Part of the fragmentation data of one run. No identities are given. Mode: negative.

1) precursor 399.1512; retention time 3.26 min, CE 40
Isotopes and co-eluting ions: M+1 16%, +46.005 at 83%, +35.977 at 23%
64.9605 19
220.8220 100
237.1018 51
254.8145 22
399.1552 51

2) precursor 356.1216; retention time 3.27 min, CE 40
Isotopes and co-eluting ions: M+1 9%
55.0323 13
63.8961 15
89.0233 94
94.0554 14
115.0966 12
218.1618 100
300.9905 40

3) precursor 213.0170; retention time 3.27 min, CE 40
71.9685 34
87.0083 100
111.0196 98
114.0563 75
124.9495 43
185.0976 34
198.0186 44
213.0196 52

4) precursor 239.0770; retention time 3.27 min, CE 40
78.9586 44
102.9567 100
160.1510 34
190.0254 38
210.8954 69

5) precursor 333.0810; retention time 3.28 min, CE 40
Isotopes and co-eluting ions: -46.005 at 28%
59.0133 20
89.0246 19
113.8537 17
152.8952 20
220.1328 100
256.1877 18
265.0969 23
287.0790 44
300.9937 29
324.9090 18

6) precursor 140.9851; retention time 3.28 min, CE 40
50.1066 100
62.3762 93
71.8363 92
133.0718 95

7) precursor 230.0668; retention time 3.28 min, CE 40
82.0292 38
98.0245 51
99.9250 46
100.0404 30
102.0555 47
102.9484 32
181.8986 72
184.8784 40
185.9279 67
186.0243 98
212.0581 59
228.2885 37
230.0701 100

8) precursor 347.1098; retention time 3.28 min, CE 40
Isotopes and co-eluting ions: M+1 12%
78.9580 15
172.0627 17
188.9798 12
214.9673 51
214.9934 100
300.9674 24
301.0068 22
344.1767 13
347.1139 54

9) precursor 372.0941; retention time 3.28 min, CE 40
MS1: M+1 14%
59.9763 57
78.9942 68
83.8805 57
159.0606 56
228.0340 58
249.0640 92
300.9816 100

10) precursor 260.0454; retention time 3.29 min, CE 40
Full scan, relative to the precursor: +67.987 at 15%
130.0866 54
147.9409 7
160.9729 8
215.9268 78
221.8445 9
230.0368 20
232.0532 25
260.0454 100

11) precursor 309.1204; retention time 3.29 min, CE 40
59.0130 27
106.9996 18
146.0828 32
151.1025 22
194.8857 18
241.8798 18
309.1173 100

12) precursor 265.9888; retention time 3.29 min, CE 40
130.0872 6
133.0154 6
134.0462 100
150.0414 30
217.0242 20
219.8480 7
219.9858 9

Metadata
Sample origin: Triticum aestivum
Acquired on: Thermo Q Exactive HF-X Orbitrap
Material: grain
Strain: Zhoumai 22
Method: negative polarity, C18
Extract: 80% methanol
Run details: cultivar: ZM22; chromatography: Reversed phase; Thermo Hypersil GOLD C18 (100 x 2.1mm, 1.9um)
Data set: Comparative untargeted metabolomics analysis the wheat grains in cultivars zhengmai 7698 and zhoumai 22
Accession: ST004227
